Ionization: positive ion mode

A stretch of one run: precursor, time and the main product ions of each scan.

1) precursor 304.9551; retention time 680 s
199.095: 23
199.162: 22
211.023: 21
220.937: 22
225.025: 34
245.119: 100
246.116: 33
254.932: 22
254.976: 21
303.307: 21

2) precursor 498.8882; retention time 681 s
225.053: 21
226.952: 100
238.897: 4
283.177: 13
293.043: 4
294.920: 4
294.941: 4
322.951: 4
361.019: 5
362.931: 12

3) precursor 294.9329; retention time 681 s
203.026: 16
203.037: 19
203.083: 16
225.049: 99
226.953: 100
227.022: 18
231.032: 18
250.953: 17
261.121: 17
268.905: 16

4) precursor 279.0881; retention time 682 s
196.926: 15
201.044: 100
201.094: 16
205.002: 26
205.024: 23
209.904: 16
219.039: 16
219.054: 39
249.161: 19
250.184: 27

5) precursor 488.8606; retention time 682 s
216.920: 83
225.073: 42
226.950: 100
284.956: 32
294.926: 49
344.903: 31
351.919: 26
352.896: 35
370.906: 29
444.984: 29

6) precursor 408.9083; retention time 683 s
195.121: 100
196.117: 33
204.962: 18
225.049: 25
226.951: 71
272.940: 18
272.951: 18
288.919: 22
291.906: 19
311.037: 25

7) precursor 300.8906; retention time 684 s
207.950: 12
216.939: 12
217.025: 19
225.990: 14
245.119: 100
245.134: 16
257.244: 14
263.118: 20
270.955: 15
285.022: 14

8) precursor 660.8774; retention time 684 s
200.952: 21
210.894: 19
225.051: 29
226.948: 100
242.927: 44
272.975: 25
320.893: 20
362.935: 31
420.897: 25
432.973: 26

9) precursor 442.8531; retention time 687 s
200.958: 34
226.952: 100
236.909: 40
238.907: 49
238.925: 22
242.919: 31
306.899: 30
344.986: 29
348.387: 21
441.302: 39

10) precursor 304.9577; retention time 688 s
200.991: 36
218.887: 18
219.216: 27
220.939: 23
234.960: 18
244.128: 22
244.968: 18
245.116: 100
246.117: 24
272.942: 19

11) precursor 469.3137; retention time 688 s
200.953: 27
226.950: 56
226.970: 28
245.119: 31
274.900: 19
282.919: 21
283.170: 100
284.176: 25
294.913: 25
336.911: 27

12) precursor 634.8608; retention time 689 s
225.053: 27
226.951: 100
226.975: 10
294.924: 9
294.928: 10
306.897: 7
362.927: 49
362.974: 8
430.908: 30
540.873: 7

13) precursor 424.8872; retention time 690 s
195.123: 5
203.068: 27
220.931: 13
221.934: 6
226.950: 5
239.148: 14
240.157: 5
245.118: 100
246.117: 22
288.925: 24

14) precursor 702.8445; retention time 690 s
225.053: 16
225.058: 19
225.064: 15
226.952: 100
226.967: 30
362.928: 16
422.900: 12
430.914: 81
498.910: 14
566.894: 13

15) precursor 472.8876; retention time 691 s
200.950: 100
201.959: 12
225.051: 18
226.950: 30
270.979: 11
294.915: 26
296.801: 10
304.887: 9
416.979: 10
470.336: 16

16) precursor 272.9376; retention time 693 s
200.110: 17
204.186: 23
220.139: 21
220.944: 14
225.051: 100
225.127: 13
226.059: 8
233.016: 22
240.157: 14
271.235: 18

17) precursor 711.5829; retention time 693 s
198.957: 21
200.953: 18
225.050: 12
225.087: 11
226.952: 100
226.967: 17
288.922: 20
362.924: 12
572.843: 11
711.583: 23

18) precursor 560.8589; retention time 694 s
220.932: 33
225.054: 31
226.951: 54
226.965: 37
288.921: 100
336.802: 22
376.988: 17
379.028: 16
424.903: 29
489.801: 27

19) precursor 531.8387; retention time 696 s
200.954: 38
225.052: 37
226.952: 100
262.923: 29
308.810: 33
318.797: 30
329.214: 57
336.812: 27
471.794: 31
489.804: 62

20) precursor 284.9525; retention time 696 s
207.090: 94
216.921: 76
217.081: 88
239.055: 82
245.880: 82
246.117: 88
249.191: 85
250.195: 94
251.182: 100
265.201: 88

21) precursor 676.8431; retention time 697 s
200.952: 74
216.918: 17
226.952: 100
267.927: 16
335.040: 16
336.925: 29
362.918: 26
404.926: 32
472.902: 20
495.269: 32

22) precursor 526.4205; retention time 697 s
200.958: 10
204.914: 9
225.048: 9
226.954: 42
275.890: 14
322.876: 10
327.199: 100
478.936: 10
485.813: 10
523.613: 9

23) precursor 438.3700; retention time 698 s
204.921: 11
216.917: 17
226.947: 25
232.907: 20
239.149: 100
239.171: 14
285.027: 14
288.941: 11
368.889: 14
371.162: 17

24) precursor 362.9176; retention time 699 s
206.113: 16
213.895: 11
218.055: 11
225.054: 14
226.056: 12
226.888: 11
226.952: 100
226.983: 14
228.954: 11
333.909: 13

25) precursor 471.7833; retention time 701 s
200.952: 100
226.952: 17
267.106: 13
288.922: 12
292.925: 16
294.916: 42
334.924: 12
379.035: 12
469.320: 12
469.342: 19

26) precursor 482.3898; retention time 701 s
195.122: 22
225.052: 30
226.950: 100
278.903: 17
283.177: 70
288.917: 20
319.903: 15
361.019: 13
387.986: 17
414.952: 18

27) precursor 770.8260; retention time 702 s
225.053: 10
226.936: 18
226.952: 100
226.978: 10
242.924: 11
288.920: 9
362.931: 19
430.918: 10
498.904: 16
566.886: 14

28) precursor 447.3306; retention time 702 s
222.814: 17
226.056: 16
226.949: 100
241.031: 15
242.927: 36
246.158: 16
320.924: 26
361.125: 15
391.039: 15
398.717: 24

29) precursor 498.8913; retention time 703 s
225.051: 11
226.952: 100
226.979: 4
227.046: 4
227.954: 5
294.936: 4
361.021: 11
362.929: 6

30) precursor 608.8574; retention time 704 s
200.951: 70
216.923: 20
220.931: 14
225.052: 23
226.950: 100
288.923: 27
336.926: 49
404.908: 28
404.925: 26
472.907: 24
